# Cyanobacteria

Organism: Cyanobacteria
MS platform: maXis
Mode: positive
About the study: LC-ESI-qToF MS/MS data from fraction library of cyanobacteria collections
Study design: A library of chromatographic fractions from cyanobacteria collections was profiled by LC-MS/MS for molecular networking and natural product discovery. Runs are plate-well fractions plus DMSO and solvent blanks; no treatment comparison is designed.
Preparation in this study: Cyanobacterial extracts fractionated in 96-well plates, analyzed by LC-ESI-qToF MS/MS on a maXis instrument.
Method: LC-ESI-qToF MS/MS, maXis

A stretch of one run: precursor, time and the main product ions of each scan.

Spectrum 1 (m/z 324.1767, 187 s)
strong (>30%): 324.1787
medium (5-30%): 115.0584 121.1026 135.0787 141.0605 145.1016 152.9866 155.0788 160.0904 165.0508 166.9746 182.9823 187.1083 193.0819 194.1675 197.1378 205.1168 208.0804 219.1211 221.1853 233.1591 242.0400 242.1733 247.1308 249.1246 264.1535 265.1062 279.1092 285.2809 286.2579 292.1232 302.2130 308.2632 315.0972 322.0668 322.1763

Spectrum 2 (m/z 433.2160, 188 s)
strong (>30%): 165.0431 253.1324 260.0777 271.9953 273.9879 385.2152 387.2101 433.2188
medium (5-30%): 114.0530 128.0685 146.0946 159.1224 195.0754 201.1089 209.0260 217.0991 231.0488 232.1125 233.0871 275.1149 290.1095 301.1483 331.1992 334.2064 335.2428 340.9954 347.1683 358.1902 370.2033 375.2227 385.0359 387.0313 398.2046 422.6766 431.1542 431.2013

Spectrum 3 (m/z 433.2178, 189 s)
strong (>30%): 260.0763 433.2180
medium (5-30%): 118.0211 141.0722 149.0523 164.0347 189.0625 199.1115 212.1161 213.1069 215.1175 227.1176 232.0812 239.1320 240.0623 241.1305 250.0504 261.0852 273.2265 273.9884 276.0068 289.2354 292.0516 317.2132 331.1494 335.2463 346.2047 355.1797 357.2048 377.2208 385.2476 401.1876 416.2224 418.2526 431.1997 431.2689

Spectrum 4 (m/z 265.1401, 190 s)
strong (>30%): 265.1393
medium (5-30%): 97.0661 107.0725 117.0653 119.0852 121.0983 128.0643 131.0810 133.0623 135.0787 137.0917 142.0871 146.0730 146.1018 153.0236 155.0863 155.1086 161.0968 164.0863 173.1305 175.0554 189.1009 195.1143 199.0286 201.0864 203.1805 204.1200 209.1383 217.1634 222.1454 231.1003 235.0411 237.1082 246.1601 247.1293 247.1731

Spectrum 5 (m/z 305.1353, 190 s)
strong (>30%): 305.1371
medium (5-30%): 95.0861 97.0700 103.0559 119.0852 124.0420 136.9775 158.1023 160.0351 166.0484 174.1035 175.0765 178.1647 190.0930 194.0788 205.0950 207.1284 213.1320 221.0166 227.1477 229.0896 242.1020 257.0942 257.1289 257.1594 261.0486 261.0884 262.0893 265.0893 267.0184 269.0548 269.2214 279.0440 286.0963 303.1930 303.2299

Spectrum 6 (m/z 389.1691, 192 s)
strong (>30%): 389.1710
medium (5-30%): 135.1204 147.0874 149.0442 161.0943 164.1067 168.0978 182.1112 186.0861 193.0556 203.1406 209.1153 217.1459 225.1400 237.1248 243.1003 245.1143 250.1198 264.1577 275.1051 276.1114 281.1526 285.0571 310.0936 311.2056 317.1497 325.1890 325.6665 327.1705 341.0014 350.1861 358.1602 386.1959 387.1206 387.1716 387.2163

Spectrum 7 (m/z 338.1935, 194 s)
strong (>30%): 338.1939
medium (5-30%): 256.1908 278.1720
weak (<5%): 47.0345 98.0588 120.0907 140.1060 177.2160 186.1469 210.0660 217.1575 234.1390 235.0929 257.1941 258.1945 262.0863 271.1219 279.0896 279.1736 280.1779 294.1590 308.1409 319.1695 321.2030 336.1732 336.2223 336.2506

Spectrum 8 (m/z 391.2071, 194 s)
strong (>30%): 389.1907 391.2070
medium (5-30%): 95.0453 109.1023 146.0368 150.0893 157.0853 163.1122 177.0918 177.1286 178.0499 187.1518 188.1114 189.0845 207.0997 217.0138 233.0832 251.1658 258.1028 293.2070 299.1991 305.1437 309.1689 312.1752 313.1810 314.1919 315.1587 317.2878 319.6674 320.1979 325.1242 329.1776 347.1868 355.1809 367.1576 369.0860

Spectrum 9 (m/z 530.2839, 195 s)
strong (>30%): 530.2849
medium (5-30%): 217.1047 239.1160 241.0967 254.0950 270.1446 286.1332 362.1650 387.2170 388.2100 414.2029 415.2122 496.2802 498.2513
weak (<5%): 173.0676 218.1136 226.0817 253.1320 271.1120 271.1394 283.1132 285.1192 300.1888 308.1411 313.1573 321.1452 339.1682 375.1847 380.7156 405.7019 416.2124 428.2091 452.2684 484.2449 502.2559 513.2775

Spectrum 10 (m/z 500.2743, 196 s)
strong (>30%): 426.2729 436.2581 454.2646 498.2608 500.2740
medium (5-30%): 188.0896 201.1013 215.1153 224.1209 227.1191 240.1568 252.1526 253.1320 255.1494 268.1478 278.1654 292.1787 293.1632 293.1857 295.1884 298.1532 311.1959 316.1629 321.1809 324.1733 344.1598 368.1978 383.1873 390.2153 409.2560 420.2597 427.2806 437.2599 448.2642 466.2806 484.2802

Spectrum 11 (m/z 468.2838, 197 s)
strong (>30%): 440.2888 466.2297 466.2770 468.2815
medium (5-30%): 185.0678 213.1014 228.1254 240.1240 249.1360 251.0817 252.0809 279.1092 280.1229 307.1438 307.1829 320.1811 327.2054 335.1822 368.1965 379.2354 381.2463 383.2299 410.2416 411.2452 421.2435 422.2831 423.2646 434.2035 434.2730 435.2808 436.2675 441.2921 442.2686 450.2723 454.2701 465.2760

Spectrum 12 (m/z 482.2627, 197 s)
strong (>30%): 227.1170 397.2467 434.2786 440.2899 452.2921 456.2859 457.2892 458.2977 468.2837
medium (5-30%): 199.1234 200.0955 209.1057 210.1179 212.1301 213.1017 215.1140 223.1246 241.1302 251.1507 253.1332 255.1488 267.1470 270.1723 281.1597 282.1706 295.1817 324.2052 343.1985 365.2236 366.2159 370.2126 379.2381 384.2296 398.2434 450.2729 482.2648

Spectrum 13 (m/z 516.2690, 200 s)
strong (>30%): 257.1258 482.2651 486.2964 516.2681
medium (5-30%): 124.0834 135.1146 165.1077 181.0970 193.1326 212.1066 221.1294 241.0934 249.1203 265.1311 267.1060 297.1545 312.1778 355.2172 369.1847 371.1668 372.1922 384.2191 386.2170 398.2505 427.2635 454.2658 468.2496 481.2909 483.2715 484.2747 487.3041 489.2885 502.2315 513.2757 514.2830 514.3177

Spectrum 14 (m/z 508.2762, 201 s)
strong (>30%): 506.2613 508.2774
medium (5-30%): 249.1002 376.1615 378.1759 391.1865 392.1892 393.1994 407.1899 448.2274 474.2351 475.2350 476.2487 488.2492 490.2668 491.2688
weak (<5%): 250.0973 253.1420 260.0977 278.1294 301.1485 347.1574 352.1664 373.1542 375.1933 379.1881 381.1953 409.2095 421.2334 432.2211 458.2351 460.2558 463.1990 477.2478 492.2682 506.1649

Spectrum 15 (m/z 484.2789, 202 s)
strong (>30%): 397.2478 426.2383 440.2906 456.2853 457.2882 468.2844 484.2799
medium (5-30%): 199.1231 201.1026 223.1221 239.1173 268.1509 281.1600 282.1695 293.1652 341.2112 343.1978 365.2243 366.2169 369.2525 382.2141 384.2233 386.2456 398.2533 408.2267 422.2773 427.2445 434.2780 438.2733 441.2915 450.2757 451.2747 452.2924 458.3001 469.2875 482.2627

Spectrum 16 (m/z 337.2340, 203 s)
strong (>30%): 337.2355
medium (5-30%): 95.0892 123.0784 133.1000 134.9793 145.1027 149.1243 156.0939 161.0740 162.0683 169.1237 183.1116 189.1639 207.1398 218.8737 232.0755 236.2050 238.0785 239.1321 261.0871 264.0994 271.1744 275.1992 276.0826 278.1697 281.0590 293.2092 301.2105 303.2383 318.2294 320.0935 321.0948 321.2411 335.1631 335.1915 335.2163

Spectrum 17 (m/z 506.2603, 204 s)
strong (>30%): 504.2509 506.2624
medium (5-30%): 121.0370 207.0510 228.1237 237.1094 243.1560 276.1071 277.1198 289.1713 300.1736 303.1454 316.1650 317.1602 334.1815 335.1688 347.1756 354.1412 359.1617 376.1697 378.1809 380.1994 390.1754 391.1865 392.1876 400.2342 404.1906 419.2169 448.2249 458.2473 460.2552 470.7260 474.2391 475.2406 488.2522 503.2911

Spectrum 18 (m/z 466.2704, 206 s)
strong (>30%): 229.1351 255.1129 321.2021 323.1837 363.2449 368.1948 381.2480 440.2892 441.2963 450.2664 464.2711
medium (5-30%): 169.0436 185.1019 201.1344 213.1041 215.1234 226.1129 237.0011 241.1245 251.1046 253.1738 256.1424 263.1139 314.9984 316.1675 326.2019 337.1990 351.2441 367.2413 370.1949 389.1791 424.2536 436.2583 439.2844 451.2766 463.2639

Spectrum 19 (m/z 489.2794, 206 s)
strong (>30%): 489.2816
medium (5-30%): 91.0580 123.1194 173.0919 226.1025 237.1359 240.1242 243.1592 268.1498 272.1488 272.1882 282.1680 295.1073 297.1588 308.1516 315.1503 334.1870 351.2484 371.1806 372.2063 385.1753 403.1886 410.2085 411.1483 428.2296 441.1648 445.2499 458.3004 459.3006 468.2872 472.2128 473.2628 475.2843 486.2854 487.2679 487.2984

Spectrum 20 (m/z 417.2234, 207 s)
strong (>30%): 417.2238
medium (5-30%): 96.0238 109.1024 138.1096 145.0836 156.1007 165.1255 166.0757 175.0423 183.0872 192.1042 204.0777 205.1225 224.1462 228.9963 232.1119 239.1322 273.1149 279.1272 303.1230 316.8662 317.1142 317.1745 338.2194 339.1570 339.2376 343.2266 364.1094 367.1692 367.2378 374.1605 379.1542 379.1912 386.1367 407.1988 415.2077

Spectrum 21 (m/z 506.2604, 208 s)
strong (>30%): 504.2474 506.2625
medium (5-30%): 276.1046 341.1539 348.1663 358.1564 376.1662 390.1742 391.1855 392.1937 418.2137 488.2492 489.2538
weak (<5%): 181.0813 243.1530 265.1841 335.1706 350.1668 354.6734 360.2197 365.1411 366.1784 369.1992 375.2055 378.1778 397.1768 404.1924 409.1973 419.2124 422.1982 458.2485 463.2614 469.2864 474.2371 490.2585 503.2838

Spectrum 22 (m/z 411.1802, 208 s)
strong (>30%): 333.2025 411.1821
medium (5-30%): 331.1870 349.1552 409.2487
weak (<5%): 134.0721 136.0822 147.1164 162.9690 166.0629 181.0652 182.1354 188.0815 189.1284 197.1184 199.1129 199.1457 201.1203 231.1185 250.1261 252.1510 259.1357 263.2302 268.0536 281.1171 315.1927 332.1490 334.1724 336.2076 337.1405 361.2327 366.1863 368.2302 374.7013 408.2262 409.2146

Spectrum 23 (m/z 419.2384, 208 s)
strong (>30%): 419.2413
medium (5-30%): 129.0640 137.1360 147.0874 166.1296 173.0730 173.1332 177.0598 191.1537 206.9251 225.0948 241.1140 251.0965 269.0974 296.1682 305.1375 307.1788 309.1745 322.2073 349.1717 416.3421 417.1385 417.2271
weak (<5%): 101.0274 115.0414 173.0913 202.0839 207.1456 211.0799 229.1185 233.0569 236.0522 281.1226 284.1238 343.2291 416.2528

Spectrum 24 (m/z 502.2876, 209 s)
strong (>30%): 332.1575 344.1956 359.2228 474.2990 475.3026 484.2771 502.2890
medium (5-30%): 198.0892 213.1437 231.1422 231.1669 241.1310 257.1562 276.1103 313.2277 316.1646 334.1737 345.1984 360.2235 368.1996 376.2361 385.2094 386.2057 387.2035 388.2006 390.1702 391.1771 406.2035 425.2654 426.2633 456.1678 467.2656 474.2313 488.2519 499.2094 500.2059

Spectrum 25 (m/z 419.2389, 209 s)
strong (>30%): 417.2254 419.2398
medium (5-30%): 416.2174
weak (<5%): 100.0516 107.0849 109.0666 119.0874 143.0864 151.0726 171.1044 175.1344 179.1022 197.1262 200.0182 203.0952 207.0224 209.0865 211.1290 223.1016 227.0920 236.1439 246.1264 249.1244 249.1669 267.1861 285.1512 306.1407 315.1883 318.1677 325.1494 331.1513 356.0840 357.9492 367.1806 371.1997 383.2155

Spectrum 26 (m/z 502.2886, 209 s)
strong (>30%): 344.1960 474.2957 500.2992 502.2915
medium (5-30%): 190.1115 203.1170 229.0965 239.1588 240.1304 245.1656 254.1220 254.1567 255.1495 257.1232 273.1149 281.1292 295.1809 316.1672 326.1809 348.2112 359.2197 361.1948 365.1331 376.1646 381.1961 385.2083 391.1859 393.1689 440.2945 468.2834 469.2833 474.2347 475.2966 484.2820 488.2548 500.2690

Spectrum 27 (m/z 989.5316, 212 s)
strong (>30%): 506.2613 507.2665
medium (5-30%): 214.9780 219.0739 272.1618 273.0457 279.1936 361.1947 378.1696 384.2304 419.2325 444.8970 448.2195 466.2158 474.2371 482.7542 488.2471 504.2443 505.2555 507.1943 508.2707 509.2816 511.2273 537.2322 989.5223
weak (<5%): 161.0690 323.2000 352.1178 390.1832 406.1975 437.2064 497.2615 515.1227 527.3088 670.1657 833.7601

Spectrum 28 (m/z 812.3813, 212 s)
strong (>30%): 190.0489 333.2027 419.2426 474.2339 476.2526 488.2520 506.2592 812.3763
medium (5-30%): 121.1012 147.0897 235.1356 334.1953 347.1237 349.1550 351.1944 358.1261 375.2118 390.1870 402.2521 410.2082 412.2180 420.2463 421.2998 443.2361 444.2497 456.2758 457.1343 458.1126 472.1996 475.2441 477.2574 478.2583 484.2798 490.2564 507.2593 643.3060

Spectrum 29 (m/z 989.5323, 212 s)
strong (>30%): 474.2347 506.2611 507.2662
medium (5-30%): 348.1628 361.1891 391.1790 392.1609 404.1160 431.2287 448.2221 475.2334 488.2557 504.2379 505.1748 508.2721 524.2711 535.1850
weak (<5%): 185.1343 242.1050 251.1184 265.1483 307.1230 312.1752 315.7899 345.0799 387.2245 390.2325 404.1841 413.1561 421.8749 434.2401 476.2977 484.2803 489.2469 552.2814 555.3022

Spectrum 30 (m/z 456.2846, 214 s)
strong (>30%): 161.0712 297.1953 318.1444 321.1969 339.2073 436.2592
medium (5-30%): 137.1318 140.0724 173.0719 185.0705 187.0877 188.0889 199.0843 201.0987 204.0862 211.0852 213.1000 226.1064 238.1095 239.1143 241.0988 241.1327 255.1533 298.1997 300.1307 322.1978 323.2015 340.2052 341.2144 349.1602 377.2238 426.3067 437.2649 438.2732 454.2694 456.2838

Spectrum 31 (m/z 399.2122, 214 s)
strong (>30%): 399.2144
medium (5-30%): 119.0895 121.0632 125.0592 131.0861 137.0124 142.0763 144.0928 166.1167 191.0738 192.1482 195.1031 211.1144 213.0822 213.1012 222.1660 229.0986 235.0349 239.0933 239.1782 249.1794 257.1497 263.1590 276.0003 287.1576 311.0895 321.2019 326.1693 332.1524 333.1615 333.2040 334.2050 339.0835 341.2062 365.1902 380.2524

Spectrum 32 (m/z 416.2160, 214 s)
strong (>30%): 119.0866 129.0659 138.0697 155.0862 175.0738 179.0355 188.1032 191.1811 199.1100 211.0681 211.1520 217.0881 227.1207 239.1351 239.1628 255.1761 269.1200 273.1805 282.1210 283.1683 291.2224 301.1725 306.1562 309.1653 328.1682 331.1471 341.1610 349.1646 369.2542 379.7221 383.2323 390.1359 413.1943 413.2491 413.2796 414.2346

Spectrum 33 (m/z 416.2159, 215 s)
strong (>30%): 179.0435 185.1129 194.0011 205.0841 207.8881 215.1094 216.0796 221.1083 221.1586 233.1257 241.1373 249.1637 253.1378 263.0846 270.1594 285.0974 293.1855 327.2162 330.1424 332.2178 333.2307 335.1407 349.1758 355.1156 355.1944 359.1400 368.2491 370.6975 374.7126 387.1815 397.2459 401.2203 406.1190 407.7209 413.1920 414.2545

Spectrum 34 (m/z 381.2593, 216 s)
strong (>30%): 381.2597
medium (5-30%): 379.1929 379.2456
weak (<5%): 91.0541 99.0447 121.0697 125.0948 137.0986 147.0825 149.1315 157.0977 159.0043 168.1235 171.1206 176.0679 178.0887 181.1118 183.9338 197.8733 201.1286 203.1432 239.1289 254.1013 295.1139 302.0883 307.1877 321.1431 323.2034 343.1378 344.3038 350.2230 354.2084 360.1362 361.2313 363.2665 368.1768

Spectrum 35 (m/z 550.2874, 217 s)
strong (>30%): 518.2615 550.2861
medium (5-30%): 177.0914 216.1380 226.0870 237.0100 257.1241 297.1963 298.1337 301.0929 305.2061 308.0429 314.1314 327.1908 344.1266 349.0619 353.2491 374.1424 380.1622 395.1798 395.2234 414.2021 420.1891 421.1930 434.2029 435.2090 472.2599 492.2596 504.1999 506.2607 519.2683 532.2780 547.3143 548.2247 548.2794 548.3640

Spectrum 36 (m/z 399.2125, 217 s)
strong (>30%): 399.2146
medium (5-30%): 95.0880 109.0628 109.0993 155.0838 157.0204 159.1037 160.0526 161.1346 167.0774 171.1159 173.1324 195.1114 211.2243 213.1551 217.0988 221.1496 222.0266 225.1095 225.1663 233.1560 235.1233 236.1498 254.1136 257.1114 261.1609 291.2087 297.6906 299.1001 339.1949 341.2130 347.2521 354.3170 379.2025 381.3198 397.2994

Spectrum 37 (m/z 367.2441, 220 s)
strong (>30%): 367.2472
medium (5-30%): 135.1180 138.9809 165.0743 167.1083 169.0978 171.0783 177.1630 195.1448 197.0987 217.1545 223.1282 229.0775 237.0806 261.0838 265.1029 276.1425 277.1819 278.1669 280.9955 285.1242 289.1881 295.1276 303.1375 305.2549 308.7875 309.2248 318.1747 321.1779 322.7064 323.2178 332.1959 364.2839 365.1429 365.2266 365.2646

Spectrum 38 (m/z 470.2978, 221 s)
strong (>30%): 442.3059
medium (5-30%): 211.1206 222.1124 223.1193 235.1212 240.1504 253.1404 253.1558 254.1478 257.0540 267.1867 268.1902 269.1568 270.1601 312.2140 323.2286 327.2326 340.1430 353.2488 354.2166 355.1523 355.2147 368.2324 383.2674 388.2160 396.1292 406.2121 424.2382 424.2959 436.2921 437.3022 441.2894 443.3084 444.3098 452.2812 470.3018

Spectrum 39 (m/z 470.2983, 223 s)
strong (>30%): 354.2151 424.2926 442.3080 443.3118
medium (5-30%): 182.0309 211.1223 221.1144 222.1186 228.0717 228.1127 229.0683 239.1222 252.1505 253.1321 254.1360 254.1772 267.1846 270.1597 271.1660 281.2030 297.1973 312.2062 325.1834 326.2221 327.2328 353.2032 355.2116 363.2323 368.2344 408.2999 410.2867 425.3046 436.2945 437.2957 438.2059 470.2943

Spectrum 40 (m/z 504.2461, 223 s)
strong (>30%): 468.2840 474.2938 502.2893 504.2482
medium (5-30%): 123.1223 160.0737 175.1000 203.1172 245.1630 246.1832 255.1472 257.1642 259.1802 271.1774 285.1595 286.1992 287.1658 316.1658 317.1621 323.1729 327.2421 346.2188 353.2177 359.2168 360.2084 361.2476 362.2467 387.2180 399.7666 400.2233 400.8696 440.2889 456.2849 466.2714 469.2753 475.3045
